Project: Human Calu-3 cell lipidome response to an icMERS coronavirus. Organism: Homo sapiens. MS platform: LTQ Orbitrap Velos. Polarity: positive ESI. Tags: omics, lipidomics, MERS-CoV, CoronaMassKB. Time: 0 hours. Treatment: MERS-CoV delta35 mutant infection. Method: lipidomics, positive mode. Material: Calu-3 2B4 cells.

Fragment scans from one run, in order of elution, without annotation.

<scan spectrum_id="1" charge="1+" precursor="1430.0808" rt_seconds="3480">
<mass_to_charge>95.0846 97.1006 109.1007 121.1006 135.1165 149.1329 265.2520 266.2811 279.2671 292.2994 339.2882 364.2594 390.2760 561.5168 587.5367</mass_to_charge>
<rel_int>0.053 0.023 0.029 0.034 0.039 0.024 0.033 0.031 0.032 0.021 1.000 0.108 0.103 0.022 0.025</rel_int>
</scan>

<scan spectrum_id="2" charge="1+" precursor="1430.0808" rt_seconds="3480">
<mass_to_charge>339.2475 364.2180 390.2426 462.3196 561.5435 587.5410 684.5972 702.5199 710.6058 726.7206 728.5332 950.1976 950.8284</mass_to_charge>
<rel_int>0.173 0.171 0.345 0.028 0.086 0.125 0.026 0.615 0.035 0.023 1.000 0.061 0.368</rel_int>
</scan>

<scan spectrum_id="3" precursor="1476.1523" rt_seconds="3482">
<mass_to_charge>492.4379 706.6703 718.5125 730.7135 732.7010 744.6306 746.7220 747.5695 748.4784 758.7452 770.8011 772.5701 773.6335 774.8219 915.8093 941.7316 956.8676 995.9515 996.8153 1067.0436 1414.1427 1416.7767</mass_to_charge>
<rel_int>0.049 0.084 0.140 0.203 0.663 1.000 0.507 0.065 0.110 0.115 0.082 0.222 0.264 0.161 0.083 0.061 0.048 0.103 0.049 0.052 0.046 0.137</rel_int>
</scan>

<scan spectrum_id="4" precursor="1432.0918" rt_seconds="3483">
<mass_to_charge>339.2912 340.3089 364.2709 365.3385 390.3054 391.3022 392.3088 562.6339 563.6190 587.6023 588.5991 589.6907 702.6324 703.6517 704.6377 727.9565 728.6720 729.6517 730.6390 951.0063 951.9402 952.8932</mass_to_charge>
<rel_int>0.248 0.155 0.240 0.128 0.502 0.277 0.089 0.089 0.283 0.113 0.146 0.067 0.400 0.603 0.543 0.077 0.754 1.000 0.590 0.142 0.404 0.476</rel_int>
</scan>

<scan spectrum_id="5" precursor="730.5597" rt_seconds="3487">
<mass_to_charge>184.0727 292.3024 293.3018 339.2884 340.2918 341.2944 390.2751 391.2795 392.2820 712.5545 730.5654</mass_to_charge>
<rel_int>0.298 0.021 0.042 0.604 1.000 0.547 0.071 0.153 0.105 0.029 0.036</rel_int>
</scan>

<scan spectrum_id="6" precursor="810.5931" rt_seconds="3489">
<mass_to_charge>184.0071 625.5990 626.6354 627.6205 669.6727 749.6663 750.7032 751.6437 752.6566</mass_to_charge>
<rel_int>0.456 0.037 0.046 0.165 0.061 0.023 0.283 1.000 0.044</rel_int>
</scan>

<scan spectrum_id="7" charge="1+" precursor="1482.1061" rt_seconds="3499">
<mass_to_charge>589.6207 718.6576 719.9396 720.6548 729.6085 730.5693 734.6616 735.7312 746.7075 747.7051 748.7375 752.6422 753.5602 754.5702 761.9211 762.7112 763.7549 764.6976 776.7196 903.7152 945.7655 1423.2456</mass_to_charge>
<rel_int>0.053 0.044 0.144 1.000 0.048 0.052 0.190 0.141 0.092 0.172 0.084 0.105 0.077 0.046 0.072 0.703 0.057 0.051 0.148 0.063 0.146 0.053</rel_int>
</scan>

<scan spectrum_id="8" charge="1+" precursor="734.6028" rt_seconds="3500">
<mass_to_charge>184.0237 184.8776 294.3029 296.3114 448.3663 734.6102</mass_to_charge>
<rel_int>1.000 0.025 0.837 0.049 0.045 0.742</rel_int>
</scan>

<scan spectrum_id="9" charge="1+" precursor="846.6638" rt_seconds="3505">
<mass_to_charge>183.9722 309.3839 564.3983 661.6235 705.7059 786.6773 787.6412 788.6680</mass_to_charge>
<rel_int>0.245 0.042 0.021 0.198 0.090 0.086 0.483 1.000</rel_int>
</scan>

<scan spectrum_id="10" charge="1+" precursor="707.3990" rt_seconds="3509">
<mass_to_charge>183.9971 321.9831 333.3198 351.3339 371.1085 566.6537 587.6168 609.5701 688.7156 690.2712</mass_to_charge>
<rel_int>0.080 0.373 0.305 1.000 0.023 0.033 0.023 0.035 0.037 0.498</rel_int>
</scan>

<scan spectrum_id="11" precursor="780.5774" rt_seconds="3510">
<mass_to_charge>294.3684 295.3558 362.3561 387.4106 388.3943 389.3800 392.4235 393.3644 394.3272 418.3683 419.3683 420.3593 600.6525 618.6520 638.6744 639.6640 721.6229 761.6937 762.6528</mass_to_charge>
<rel_int>0.027 0.027 0.023 0.324 0.458 0.158 0.954 1.000 0.283 0.097 0.118 0.033 0.177 0.073 0.027 0.054 0.073 0.324 0.203</rel_int>
</scan>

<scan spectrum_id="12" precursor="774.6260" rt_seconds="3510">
<mass_to_charge>120.9659 164.0082 184.0730 185.0766 186.0773 463.2219 633.5206 731.4983 732.5008</mass_to_charge>
<rel_int>0.030 0.081 1.000 0.160 0.042 0.033 0.079 0.187 0.045</rel_int>
</scan>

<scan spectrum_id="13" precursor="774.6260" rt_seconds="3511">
<mass_to_charge>184.0345 184.9602 185.9717 414.3077 463.2719 481.3065 633.6182 651.6213 731.5706 774.6180</mass_to_charge>
<rel_int>0.949 0.176 0.027 0.081 0.023 0.036 0.168 0.073 1.000 0.024</rel_int>
</scan>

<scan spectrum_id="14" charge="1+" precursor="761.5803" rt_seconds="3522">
<mass_to_charge>184.0375 184.9756 294.3295 295.3125 296.3278</mass_to_charge>
<rel_int>1.000 0.108 0.231 0.062 0.021</rel_int>
</scan>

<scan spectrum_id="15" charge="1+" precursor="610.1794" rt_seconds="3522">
<mass_to_charge>147.0655 149.0447 221.0842 222.0846 239.0948 266.9988 281.0509 282.0511 285.0094 299.0612 326.9653 344.9763 355.0693 356.0700 400.9840 401.9845 415.0364 418.9945 489.0556</mass_to_charge>
<rel_int>0.074 0.133 0.362 0.022 0.073 0.165 0.242 0.021 0.181 0.106 0.036 0.030 1.000 0.123 0.169 0.021 0.108 0.034 0.021</rel_int>
</scan>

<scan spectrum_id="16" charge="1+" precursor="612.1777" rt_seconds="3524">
<mass_to_charge>147.0653 149.0445 221.0838 222.0841 223.0802 239.0944 266.9984 267.9987 268.9952 281.0503 282.0510 283.0476 285.0090 286.0093 287.0061 299.0607 355.0688 356.0696 357.0667 401.9838 402.9812 417.0332</mass_to_charge>
<rel_int>0.099 0.179 0.404 0.109 0.145 0.084 0.145 0.064 0.099 0.204 0.101 0.157 0.157 0.066 0.112 0.089 0.636 0.424 1.000 0.066 0.183 0.121</rel_int>
</scan>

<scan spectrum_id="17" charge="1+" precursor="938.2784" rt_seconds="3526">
<mass_to_charge>147.0656 149.0449 207.0316 207.0688 221.0851 223.0617 225.0421 237.0786 266.9987 281.0508 285.0092 299.0610 306.0075 308.0009 341.0165 355.0685 359.0281 504.3435 538.5733 568.6018 577.1066 930.3582</mass_to_charge>
<rel_int>0.125 0.269 0.087 0.098 0.105 0.105 0.219 1.000 0.538 0.498 0.587 0.264 0.079 0.077 0.614 0.624 0.268 0.154 0.132 0.511 0.075 0.069</rel_int>
</scan>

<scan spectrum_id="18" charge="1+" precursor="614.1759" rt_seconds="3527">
<mass_to_charge>147.0653 149.0445 221.0840 222.0843 223.0803 266.9984 268.9954 281.0506 282.0510 283.0474 285.0088 286.0088 287.0062 301.0588 355.0689 356.0697 357.0668 358.0673 359.0645 402.9808 403.9818 404.9791</mass_to_charge>
<rel_int>0.119 0.237 0.293 0.171 0.312 0.118 0.208 0.129 0.107 0.274 0.123 0.104 0.235 0.142 0.219 0.329 1.000 0.510 0.521 0.176 0.101 0.177</rel_int>
</scan>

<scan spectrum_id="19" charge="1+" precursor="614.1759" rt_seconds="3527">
<mass_to_charge>221.0312 222.0259 223.0226 269.0529 281.0366 282.0380 283.0227 284.0363 355.0970 356.1262 357.0776 358.0528 359.0443 373.1212 374.1161 375.0882 580.1714 581.1174 596.1520 597.1642</mass_to_charge>
<rel_int>0.035 0.026 0.040 0.039 0.025 0.024 0.053 0.021 0.208 0.347 1.000 0.552 0.553 0.048 0.028 0.033 0.031 0.081 0.028 0.040</rel_int>
</scan>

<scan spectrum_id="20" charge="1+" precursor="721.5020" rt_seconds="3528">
<mass_to_charge>183.9707 184.9753 185.8978 580.5490 581.5196 597.5818 598.6143 663.2287 703.7099 704.5563</mass_to_charge>
<rel_int>1.000 0.163 0.024 0.059 0.066 0.088 0.038 0.065 0.025 0.024</rel_int>
</scan>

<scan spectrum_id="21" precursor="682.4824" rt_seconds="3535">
<mass_to_charge>183.1303 202.8407 283.2993 297.2797 311.2311 383.4573 398.4447 408.0188 440.4268 442.3021 466.2676 516.8808 536.5822 537.6605 551.7043 562.7079 568.6902 584.6658 607.6622 664.7186 665.5262 673.6093</mass_to_charge>
<rel_int>0.110 0.110 0.182 0.102 0.361 0.105 0.112 0.094 0.153 0.127 0.096 0.080 0.084 0.080 0.097 0.155 0.078 0.098 0.119 0.452 1.000 0.188</rel_int>
</scan>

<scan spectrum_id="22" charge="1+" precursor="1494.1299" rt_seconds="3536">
<mass_to_charge>605.6233 606.6088 607.6139 746.5549 747.6606 748.7356</mass_to_charge>
<rel_int>0.636 1.000 0.469 0.409 0.635 0.294</rel_int>
</scan>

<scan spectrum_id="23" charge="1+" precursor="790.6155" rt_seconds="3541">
<mass_to_charge>184.0024 184.9702 185.9631</mass_to_charge>
<rel_int>1.000 0.192 0.035</rel_int>
</scan>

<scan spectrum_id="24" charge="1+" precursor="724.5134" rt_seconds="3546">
<mass_to_charge>163.9660 184.0623 266.2645 361.2639 364.2210 386.2869 459.3123 561.6214 577.5888 578.6438 583.4962 599.5558 600.5895 601.5718 626.5654 663.5996 664.5891 665.4606 681.5163 705.6534 706.5753 709.4275</mass_to_charge>
<rel_int>0.033 0.028 0.028 0.294 1.000 0.066 0.033 0.027 0.090 0.052 0.048 0.190 0.288 0.025 0.031 0.041 0.039 0.045 0.799 0.036 0.215 0.026</rel_int>
</scan>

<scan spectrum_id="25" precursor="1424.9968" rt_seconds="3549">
<mass_to_charge>364.2387 679.7634 751.5869 761.4510 762.4781 786.7794 811.9753 812.8329 814.6727 824.4656 843.8342 904.7344 1192.2251 1207.9270 1220.8108 1297.9799 1352.9872 1363.7814 1388.1415 1393.0991 1407.2708 1425.0165</mass_to_charge>
<rel_int>0.963 0.447 0.585 0.922 0.512 0.531 0.838 0.446 0.567 0.603 0.435 0.544 0.366 0.584 0.427 0.533 0.407 0.732 0.384 0.365 1.000 0.860</rel_int>
</scan>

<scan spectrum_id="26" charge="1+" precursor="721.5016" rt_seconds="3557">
<mass_to_charge>184.0126 184.9646 186.0294 579.7192 580.6014 597.6584 702.8204 703.8690</mass_to_charge>
<rel_int>1.000 0.105 0.022 0.040 0.198 0.027 0.026 0.034</rel_int>
</scan>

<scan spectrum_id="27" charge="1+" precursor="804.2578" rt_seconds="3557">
<mass_to_charge>237.0254 311.0695 418.3319 533.1435 605.5972 754.3491 755.2580</mass_to_charge>
<rel_int>0.234 0.032 0.032 0.029 0.143 0.082 1.000</rel_int>
</scan>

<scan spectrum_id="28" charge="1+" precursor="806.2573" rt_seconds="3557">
<mass_to_charge>163.0602 184.0729 237.0787 238.0792 239.0752 311.0971 312.0977 313.0950</mass_to_charge>
<rel_int>0.033 0.039 1.000 0.270 0.275 0.058 0.024 0.029</rel_int>
</scan>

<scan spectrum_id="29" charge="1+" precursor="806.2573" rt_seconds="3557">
<mass_to_charge>237.0380 238.0357 239.0370 606.6802 607.6177 665.6765 755.6174 756.5477 757.2645</mass_to_charge>
<rel_int>0.151 0.047 0.054 0.042 0.021 0.043 0.032 0.140 1.000</rel_int>
</scan>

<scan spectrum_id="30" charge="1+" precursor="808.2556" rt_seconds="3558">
<mass_to_charge>120.9655 146.9814 163.0602 164.0077 184.0728 185.0767 237.0787 238.0793 239.0751 240.0762 241.0715 264.2684 311.0970 312.0970 313.0948 603.5305 624.5673 625.5136 644.5668 666.5474 725.3702 749.4964</mass_to_charge>
<rel_int>0.026 0.262 0.034 0.039 1.000 0.025 0.631 0.307 0.456 0.089 0.025 0.095 0.031 0.026 0.032 0.093 0.087 0.157 0.027 0.043 0.039 0.027</rel_int>
</scan>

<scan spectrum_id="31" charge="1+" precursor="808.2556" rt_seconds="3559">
<mass_to_charge>183.9845 237.0117 238.0245 239.0241 526.3212 625.5790 628.6751 666.6595 667.6640 748.6036 749.5640 757.0761 758.2565 759.2321 765.4868</mass_to_charge>
<rel_int>0.029 0.094 0.061 0.085 0.021 0.040 0.034 0.076 0.053 0.063 0.203 0.027 0.194 1.000 0.022</rel_int>
</scan>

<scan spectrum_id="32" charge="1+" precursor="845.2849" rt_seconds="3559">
<mass_to_charge>100.9418 146.9815 184.0727 185.7869 210.8712 216.8318 239.8597 384.4534 454.7527 518.4706 552.8383 611.8394 639.5659 640.5688 652.9189 658.3701 661.5500 662.5540 703.5637 704.5645 785.5441 786.5454</mass_to_charge>
<rel_int>0.061 1.000 0.653 0.059 0.062 0.059 0.058 0.056 0.063 0.055 0.081 0.059 0.233 0.148 0.059 0.082 0.458 0.552 0.109 0.089 0.873 0.724</rel_int>
</scan>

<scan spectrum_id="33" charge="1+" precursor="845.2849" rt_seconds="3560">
<mass_to_charge>659.6984 660.7100 661.7198 662.7294 703.7371 785.6365 786.6561 801.7097 802.6733 826.8315 827.8276</mass_to_charge>
<rel_int>0.052 0.228 0.029 0.022 0.031 1.000 0.521 0.043 0.024 0.028 0.024</rel_int>
</scan>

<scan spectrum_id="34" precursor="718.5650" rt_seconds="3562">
<mass_to_charge>184.0108 325.2863 326.2915 327.2765 339.3094 340.2925 341.2986 354.3705 355.3005 364.2597 365.3645 366.2907 378.2925 379.2815 380.2808 392.3144 393.3267 394.3057 478.3890 577.5899 699.6621 700.6169</mass_to_charge>
<rel_int>0.620 0.048 0.065 0.033 0.179 0.266 0.128 0.035 0.025 0.075 0.108 0.044 0.734 1.000 0.521 0.245 0.337 0.194 0.042 0.895 0.133 0.320</rel_int>
</scan>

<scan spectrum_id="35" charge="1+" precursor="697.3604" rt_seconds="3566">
<mass_to_charge>305.2994 323.3005 339.9706 678.4433 680.2042</mass_to_charge>
<rel_int>0.178 1.000 0.280 0.023 0.579</rel_int>
</scan>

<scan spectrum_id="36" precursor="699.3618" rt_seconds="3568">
<mass_to_charge>281.1956 294.3339 305.2671 306.3612 307.2865 323.3090 324.3130 325.3336 339.9742 341.0020 342.0064 680.5883 681.5115 682.3710</mass_to_charge>
<rel_int>0.029 0.035 0.147 0.078 0.118 0.966 0.642 0.521 0.239 0.129 0.289 0.116 0.465 1.000</rel_int>
</scan>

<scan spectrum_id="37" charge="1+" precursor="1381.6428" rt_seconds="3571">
<mass_to_charge>532.5742 552.3000 671.4338 788.7557 811.6881 814.6947 815.7715 837.5878 838.9434 853.8253 1012.8291 1016.8063 1113.4065 1235.6483 1256.4994 1281.3298 1318.4382 1320.1307 1323.0272 1337.8458 1362.9546 1364.2286</mass_to_charge>
<rel_int>0.158 0.166 0.185 0.500 0.336 1.000 0.450 0.178 0.151 0.642 0.168 0.231 0.253 0.335 0.155 0.297 0.187 0.157 0.160 0.197 0.273 0.593</rel_int>
</scan>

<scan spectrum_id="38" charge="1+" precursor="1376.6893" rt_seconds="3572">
<mass_to_charge>406.1039 550.2535 569.5756 600.4918 720.7227 723.9044 755.3826 810.8851 811.7319 812.8409 820.5869 992.2917 1012.9205 1073.8744 1093.7771 1174.7042 1180.8741 1217.5177 1288.3624 1302.3772 1344.9386 1358.2545</mass_to_charge>
<rel_int>0.422 0.632 0.390 0.326 0.451 0.743 0.359 0.907 0.889 0.393 0.514 0.675 0.843 0.416 0.349 0.556 0.551 0.414 0.605 1.000 0.514 0.607</rel_int>
</scan>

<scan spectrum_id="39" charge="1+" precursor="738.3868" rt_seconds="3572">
<mass_to_charge>163.9248 294.3322 295.3268 378.2867 400.3092 414.3738 441.4030 459.3235 575.6107 597.6138 615.6542 640.6495 679.5676 695.6055 720.7880</mass_to_charge>
<rel_int>0.038 0.082 0.093 0.074 0.059 0.028 0.025 0.022 0.026 0.053 0.030 0.024 0.023 1.000 0.027</rel_int>
</scan>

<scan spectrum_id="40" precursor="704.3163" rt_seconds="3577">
<mass_to_charge>184.0103 185.0018 313.2358 339.3289 340.2489 341.2817 364.2813 365.2575 366.3599 378.3428 392.3002 563.5607 685.6860 686.6085</mass_to_charge>
<rel_int>0.324 0.037 0.171 0.041 0.054 0.089 0.360 0.230 0.078 0.034 1.000 0.237 0.061 0.315</rel_int>
</scan>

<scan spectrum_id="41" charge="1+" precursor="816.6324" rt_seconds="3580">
<mass_to_charge>184.0103 184.9743 186.0050 369.1337 631.6312 693.4597 718.4826 757.5650 773.5284 798.5500</mass_to_charge>
<rel_int>1.000 0.252 0.102 0.023 0.030 0.045 0.024 0.116 0.051 0.021</rel_int>
</scan>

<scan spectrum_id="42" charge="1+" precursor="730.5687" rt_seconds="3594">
<mass_to_charge>266.2224 339.2733 364.2476 367.3079 390.2682 391.3998 392.2834 418.2841 589.5637 712.6162</mass_to_charge>
<rel_int>0.026 0.174 1.000 0.331 0.052 0.030 0.776 0.032 0.085 0.230</rel_int>
</scan>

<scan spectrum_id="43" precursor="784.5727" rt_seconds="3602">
<mass_to_charge>120.9659 124.9996 146.9816 164.0081 184.0729 207.9978 339.2888 361.2709 367.3198 414.2738 441.2368 459.2471 487.2787 502.2889 579.5300 601.5111 709.5125</mass_to_charge>
<rel_int>0.157 0.028 0.148 0.200 1.000 0.031 0.208 0.031 0.039 0.077 0.027 0.291 0.051 0.058 0.052 0.050 0.044</rel_int>
</scan>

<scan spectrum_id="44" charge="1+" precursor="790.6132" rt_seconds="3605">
<mass_to_charge>184.0238 185.0007 186.0005 308.3691 361.3087 387.3156 406.3523 432.3578 605.6638 606.6757 607.6481 651.6265 668.7009 733.6206 748.5123 774.6417</mass_to_charge>
<rel_int>0.112 0.028 0.021 0.025 0.066 0.379 1.000 0.372 0.049 0.071 0.365 0.153 0.030 0.108 0.027 0.177</rel_int>
</scan>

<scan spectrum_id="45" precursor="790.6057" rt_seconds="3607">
<mass_to_charge>184.0170 184.9913 186.0097 605.6196 747.5867</mass_to_charge>
<rel_int>0.500 0.103 0.030 1.000 0.028</rel_int>
</scan>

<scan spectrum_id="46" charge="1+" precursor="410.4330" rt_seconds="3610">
<mass_to_charge>98.1253 126.0451 364.3977 378.4140 392.3282</mass_to_charge>
<rel_int>0.096 1.000 0.296 0.461 0.046</rel_int>
</scan>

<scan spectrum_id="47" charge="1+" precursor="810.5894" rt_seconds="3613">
<mass_to_charge>184.0163 530.3871 627.6193 669.6998 750.9861 751.6152 778.6124</mass_to_charge>
<rel_int>0.069 0.030 0.181 0.068 0.200 1.000 0.038</rel_int>
</scan>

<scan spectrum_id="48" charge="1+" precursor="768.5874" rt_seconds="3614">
<mass_to_charge>183.9806 363.2837 378.2715 379.3128 390.2556 406.3133 407.3296 432.3533 563.5382 585.5604 627.5749 643.5861 644.7056 670.5135 709.4940 710.1058 725.5446 750.6046</mass_to_charge>
<rel_int>0.049 0.028 0.028 0.062 0.192 0.089 0.027 0.052 0.025 0.022 0.732 0.024 0.022 0.040 1.000 0.036 0.134 0.057</rel_int>
</scan>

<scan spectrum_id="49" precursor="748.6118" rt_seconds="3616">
<mass_to_charge>183.9993 185.0107 186.1180 364.3037 385.3002 605.6949 606.6627 607.6758 705.6553 730.7314</mass_to_charge>
<rel_int>1.000 0.219 0.065 0.130 0.055 0.025 0.042 0.316 0.034 0.041</rel_int>
</scan>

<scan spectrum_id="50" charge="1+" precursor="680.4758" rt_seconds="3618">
<mass_to_charge>221.1165 281.0659 311.3880 355.1819 401.0394 415.0547 489.1364 535.6116 561.7228 577.3148 583.5549 593.1039 610.4657 619.6490 620.5961 622.6250 623.6155 624.5861 644.6928 648.7429 662.6346 663.6096</mass_to_charge>
<rel_int>0.117 0.130 0.074 0.160 0.169 0.218 0.334 0.134 0.099 0.066 0.083 0.240 0.070 0.091 0.166 0.153 0.078 0.255 0.084 0.142 1.000 0.531</rel_int>
</scan>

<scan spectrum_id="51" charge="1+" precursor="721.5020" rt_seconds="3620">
<mass_to_charge>183.9788 184.9967 186.0749 359.3040 364.2419 371.1625 581.7014 598.5821 623.6917 624.6583 661.7695 662.6863 663.5009 664.6073 703.6739 704.6711 705.5776</mass_to_charge>
<rel_int>1.000 0.215 0.045 0.023 0.105 0.036 0.022 0.034 0.049 0.024 0.020 0.034 0.084 0.030 0.087 0.119 0.074</rel_int>
</scan>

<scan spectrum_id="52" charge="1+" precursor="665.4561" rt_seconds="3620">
<mass_to_charge>552.3979 553.3947 607.7079 608.5505 609.3953 610.1646</mass_to_charge>
<rel_int>0.078 0.084 0.117 0.871 1.000 0.033</rel_int>
</scan>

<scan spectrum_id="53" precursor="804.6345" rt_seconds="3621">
<mass_to_charge>184.0341 185.0179 414.3369 415.3406 420.4261 492.3674 509.3387 510.3607 662.6874 663.6990 680.7006 681.7053 759.9282 760.6862 761.6222 786.7128</mass_to_charge>
<rel_int>0.300 0.059 0.098 0.093 0.040 0.025 0.041 0.053 0.116 0.080 0.097 0.060 0.098 1.000 0.667 0.030</rel_int>
</scan>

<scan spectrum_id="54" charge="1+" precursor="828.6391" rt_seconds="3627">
<mass_to_charge>183.9460 629.5941 643.5897 687.6370 705.5934 768.4958 769.5577 784.5622 785.5756 810.7432</mass_to_charge>
<rel_int>1.000 0.128 0.046 0.055 0.034 0.078 0.120 0.035 0.330 0.042</rel_int>
</scan>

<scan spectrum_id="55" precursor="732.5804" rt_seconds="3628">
<mass_to_charge>95.0851 97.1007 109.1009 121.1009 124.9996 135.1165 184.0729 185.0766 266.2836 267.2872 268.2903 339.2888 340.2923 341.2948 364.2607 365.2638 366.2663 367.3199 368.3232 369.3259 393.2947</mass_to_charge>
<rel_int>0.036 0.031 0.029 0.024 0.026 0.028 1.000 0.023 0.046 0.049 0.021 0.108 0.181 0.107 0.051 0.071 0.042 0.244 0.470 0.344 0.027</rel_int>
</scan>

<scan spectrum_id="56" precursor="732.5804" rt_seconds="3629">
<mass_to_charge>184.0326 266.3057 267.2905 339.3298 340.3445 341.3571 364.3524 365.3184 366.2987 367.3510 368.3375 369.3393 391.3461 392.3306 393.3365 394.3243 418.3689 419.3572 420.3619 591.6332 713.7495 714.6547</mass_to_charge>
<rel_int>0.190 0.028 0.028 0.063 0.114 0.065 0.718 1.000 0.523 0.187 0.341 0.233 0.021 0.314 0.474 0.282 0.021 0.033 0.023 0.047 0.056 0.419</rel_int>
</scan>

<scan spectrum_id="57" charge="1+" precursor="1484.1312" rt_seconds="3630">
<mass_to_charge>389.3536 648.5330 709.2065 712.6162 736.6866 752.7153 753.3958 754.4219 780.6340 976.8303 981.2789 1156.2260 1241.7198 1309.2362 1321.9280 1337.8827 1343.2909 1396.6444 1424.3145 1440.2256 1448.9834 1466.1422</mass_to_charge>
<rel_int>0.242 0.253 0.225 0.217 0.235 0.593 0.270 0.446 1.000 0.298 0.356 0.192 0.332 0.193 0.301 0.445 0.313 0.243 0.484 0.358 0.257 0.309</rel_int>
</scan>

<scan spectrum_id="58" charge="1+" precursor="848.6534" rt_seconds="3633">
<mass_to_charge>124.9996 184.0729 185.0766 848.6556</mass_to_charge>
<rel_int>0.006 0.200 0.009 1.000</rel_int>
</scan>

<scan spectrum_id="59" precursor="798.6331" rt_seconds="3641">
<mass_to_charge>184.0397 184.8208 392.3174 504.4544 532.4712 657.6916 658.3639 737.8732 738.6895 739.6625</mass_to_charge>
<rel_int>1.000 0.022 0.027 0.022 0.025 0.969 0.023 0.056 0.433 0.171</rel_int>
</scan>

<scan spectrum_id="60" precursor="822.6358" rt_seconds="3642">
<mass_to_charge>124.9996 184.0729 822.6417</mass_to_charge>
<rel_int>0.025 0.720 1.000</rel_int>
</scan>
